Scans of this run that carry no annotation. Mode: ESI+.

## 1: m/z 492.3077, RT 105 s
364.201	10
339.218	26
338.215	100
337.207	30
324.194	6
323.191	24
282.145	12
281.141	53
174.084	10
161.074	6

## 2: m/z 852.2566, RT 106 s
852.258	100
850.243	56
816.285	4
795.237	9
794.235	26
793.237	27
792.234	64
791.226	19
790.222	49
758.265	3
757.265	7
756.260	18
754.225	3
675.174	4
674.678	3
674.178	4
581.076	3
577.063	3
410.073	7
403.123	4
376.111	5
353.016	3
214.037	4
200.020	3
182.007	4
171.986	4
140.083	4

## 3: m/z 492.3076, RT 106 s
364.201	15
339.218	28
338.215	100
337.207	30
324.194	7
323.191	25
282.145	13
281.141	54
174.083	10
161.075	6

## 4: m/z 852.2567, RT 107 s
852.258	100
850.245	51
816.286	4
795.239	9
794.236	25
793.238	28
792.235	66
791.225	15
790.222	43
758.256	4
757.265	7
756.261	18
410.074	5
403.125	5
376.113	7
200.020	3
196.024	3
171.986	4
140.083	4

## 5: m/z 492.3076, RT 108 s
364.202	14
340.219	4
339.218	24
338.215	100
337.208	28
324.195	5
323.191	24
282.146	11
281.142	53
174.084	9
161.074	5

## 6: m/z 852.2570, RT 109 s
852.257	100
850.244	43
816.284	4
795.238	9
794.237	31
793.238	28
792.236	68
791.225	17
790.223	37
757.267	8
756.263	21
712.272	3
412.078	3
410.074	6
403.124	5
376.111	8
214.035	3
171.985	4
140.083	4

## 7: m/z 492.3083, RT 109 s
364.203	14
339.219	27
338.215	100
337.207	32
324.194	6
323.191	25
282.145	13
281.142	51
174.083	9
161.074	5

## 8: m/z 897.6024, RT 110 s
894.250	4
479.264	8
383.165	5
361.181	5
344.173	17
343.171	100
331.175	4
326.162	15
325.159	97
308.151	6
307.147	26
275.103	9
248.074	7
247.071	85
230.063	5
229.059	61
214.035	6
211.047	23
196.024	6

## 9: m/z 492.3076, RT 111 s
364.200	13
339.219	23
338.214	100
337.207	29
324.194	6
323.191	22
282.145	11
281.141	51
174.084	10
161.075	5

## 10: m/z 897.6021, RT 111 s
894.252	5
479.261	7
399.152	5
383.166	7
361.182	6
344.173	17
343.170	100
331.174	5
326.162	14
325.159	89
308.152	4
307.147	28
259.073	4
248.076	7
247.071	83
230.063	5
229.059	51
214.036	12
211.047	22
200.019	5
196.024	11
140.083	4

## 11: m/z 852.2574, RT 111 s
852.258	100
850.244	36
816.282	5
796.234	3
795.240	10
794.234	28
793.239	26
792.235	52
791.225	12
790.222	29
758.258	3
757.265	7
756.261	18
712.274	3
508.363	3
410.074	3
405.139	3
403.127	4
376.112	5
357.172	5
214.037	2
196.025	3
171.985	5
140.084	2

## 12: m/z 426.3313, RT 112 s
339.223	17
284.161	22
283.157	100
175.092	10
147.093	6
121.075	4

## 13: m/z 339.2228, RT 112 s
337.214	6
323.190	9
284.160	17
283.157	100
282.148	5
281.141	15
267.125	7
176.094	4
175.091	30
163.091	4
147.094	33
147.056	5
133.076	24
133.041	4
121.075	31
119.058	14
105.041	8

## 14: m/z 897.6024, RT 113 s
894.252	15
858.286	6
856.275	6
839.245	6
838.251	7
836.241	10
587.221	6
479.262	7
438.086	8
422.069	7
420.074	8
400.152	6
399.152	24
361.178	7
344.173	23
343.171	100
339.219	6
326.161	21
325.159	95
307.147	29
248.074	7
247.071	77
230.063	6
229.059	70
228.143	9
215.040	6
214.036	37
211.047	22
200.111	19
200.019	20
197.027	7
196.024	54
182.006	8
171.986	14
158.095	7
140.082	23

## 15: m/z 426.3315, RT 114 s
340.227	5
339.223	16
284.160	23
283.157	100
175.091	9
147.093	6
121.075	4

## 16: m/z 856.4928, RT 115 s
532.245	8
485.282	7
484.277	22
453.347	9
452.344	32
406.144	10
405.141	37
358.176	23
357.173	100
325.239	11
292.089	5
272.116	11
244.119	6
213.143	4
156.080	5

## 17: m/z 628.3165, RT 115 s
413.217	8
282.115	4
244.119	15
234.097	9
226.085	7
217.089	15
216.085	100
206.100	5

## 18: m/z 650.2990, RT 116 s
650.299	100
648.460	1
544.224	1
523.202	1
435.197	1
390.139	1
332.093	1

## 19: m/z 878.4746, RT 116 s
878.475	100
832.492	3
831.509	3
830.508	6
777.471	5
776.468	21
775.464	45
725.340	2
724.336	5
621.326	5
609.272	6
492.340	2
343.171	2
319.139	2

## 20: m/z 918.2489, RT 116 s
918.249	100
886.276	3
885.271	11
884.271	30
883.274	33
882.272	66
861.231	3
860.219	6
859.228	3
858.223	6
825.246	5
824.250	15
823.255	12
822.249	27
651.300	3
650.297	5
555.082	5
553.081	10
482.162	10
481.157	36
426.086	9
425.094	6
424.092	29
422.140	6
421.136	28
352.162	6
343.170	3
292.142	3
100.083	26

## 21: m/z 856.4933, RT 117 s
532.245	8
485.280	7
484.277	23
453.347	9
452.344	32
406.144	9
405.141	36
358.176	24
357.173	100
325.239	11
292.089	4
272.116	12
244.119	6
243.155	4
213.143	4
156.080	4

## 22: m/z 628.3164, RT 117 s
413.216	9
282.115	5
244.119	14
234.097	9
226.085	8
217.089	15
216.085	100
206.100	5

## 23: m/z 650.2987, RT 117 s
650.299	100
648.458	1
594.274	1
544.218	1
523.196	1
435.198	1
390.139	1

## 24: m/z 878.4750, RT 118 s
878.475	100
832.487	3
831.509	3
830.505	5
777.470	5
776.467	20
775.465	45
724.335	4
621.326	4
610.274	2
609.272	6
487.310	2
357.174	2
319.140	3

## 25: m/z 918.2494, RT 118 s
918.247	100
915.534	4
914.520	3
886.266	3
885.277	13
884.273	31
883.276	36
882.273	78
860.226	7
859.224	4
858.227	8
825.252	8
824.250	13
823.256	14
822.252	29
651.300	5
650.296	9
553.084	9
482.163	11
481.159	37
453.126	6
452.125	5
426.088	10
425.093	5
424.091	30
422.139	6
421.136	24
352.163	6
292.144	3
100.083	26

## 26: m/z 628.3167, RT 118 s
413.216	8
282.115	5
244.119	15
234.097	9
226.085	9
217.088	15
216.085	100
209.057	5
206.100	6
134.072	4
111.053	4

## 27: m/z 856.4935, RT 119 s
532.246	9
485.281	7
484.277	23
453.347	9
452.344	32
406.145	9
405.142	38
358.176	23
357.173	100
325.239	11
292.089	4
272.116	11
244.119	5
243.156	4
213.143	4

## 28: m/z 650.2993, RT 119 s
650.299	100
594.269	1
544.218	1
523.199	1
435.198	1
390.141	1
334.128	1

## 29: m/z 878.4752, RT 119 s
878.475	100
832.491	3
831.513	3
830.505	5
777.470	6
776.468	23
775.465	43
725.340	2
724.336	4
621.328	4
610.277	2
609.271	6
487.313	6
441.306	2
390.231	4
370.230	2
357.170	2
319.141	2
134.072	2

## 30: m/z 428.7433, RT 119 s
357.173	11
340.227	8
339.222	34
325.239	6
284.161	24
283.157	100
272.115	5
244.119	13
243.155	6
121.038	5
116.044	9
100.083	21

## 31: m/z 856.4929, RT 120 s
532.246	8
485.281	7
484.277	23
453.348	9
452.344	32
406.145	9
405.142	38
358.176	23
357.173	100
325.239	11
272.116	11
244.119	6
213.143	4

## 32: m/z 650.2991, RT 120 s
650.299	100
594.274	1
544.219	1
523.197	1
435.200	1
404.120	1
390.139	1
343.132	1
334.127	1

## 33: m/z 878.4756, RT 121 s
878.475	100
832.490	3
831.511	2
830.506	6
777.471	5
776.468	22
775.465	45
725.341	2
724.338	5
648.401	2
622.333	2
621.326	5
610.279	2
609.274	6
488.316	3
487.313	13
469.302	4
441.305	4
391.235	2
390.232	8
388.242	2
371.235	2
370.231	8
363.219	2
345.209	3
319.141	2
317.212	3
246.134	2
134.072	4

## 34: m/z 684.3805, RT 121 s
417.233	13
291.131	13
290.127	77
262.131	9
165.089	10
164.086	100
99.015	19

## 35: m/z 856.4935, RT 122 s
532.245	9
485.281	7
484.277	25
453.347	9
452.344	32
406.144	10
405.141	38
358.176	24
357.173	100
325.239	11
272.115	11
244.119	6
213.142	4
156.080	4

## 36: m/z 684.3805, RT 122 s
417.232	14
291.130	15
290.127	82
262.131	9
165.089	12
164.085	100
99.015	21

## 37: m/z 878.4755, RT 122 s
878.474	100
864.240	3
832.495	3
831.510	3
830.506	5
804.218	2
777.471	4
776.467	20
775.465	41
724.336	5
648.398	3
622.328	2
621.326	5
610.274	2
609.269	5
577.061	2
488.316	6
487.313	20
470.304	2
469.301	7
459.319	2
442.309	2
441.306	8
391.236	2
390.232	12
388.241	4
371.234	3
370.231	9
363.219	4
345.207	3
319.139	2
317.211	6
246.135	3
200.110	2
182.009	2
134.071	6

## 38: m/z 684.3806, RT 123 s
417.233	14
291.131	14
290.127	79
262.130	10
165.089	11
164.086	100
99.015	22

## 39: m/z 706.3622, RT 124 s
706.363	100
666.262	1
651.300	1
650.298	2
608.327	1
577.277	1
542.237	1
525.311	2
524.309	3
438.235	1
418.226	1
417.224	6
344.131	1
312.111	4
215.068	1
198.040	1

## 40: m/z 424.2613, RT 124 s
424.261	12
378.254	11
339.225	13
304.214	15
284.161	14
283.157	100
244.119	5
236.222	6
175.091	7
147.094	7
143.008	5

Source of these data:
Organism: Lyngbya sp.
MS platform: impact HD
Extract: dichloromethane-methanol (2:1)
Material: cyanobacterial biomass
Setting: Puerto Rico
Title: Moorena bouillonii extracts
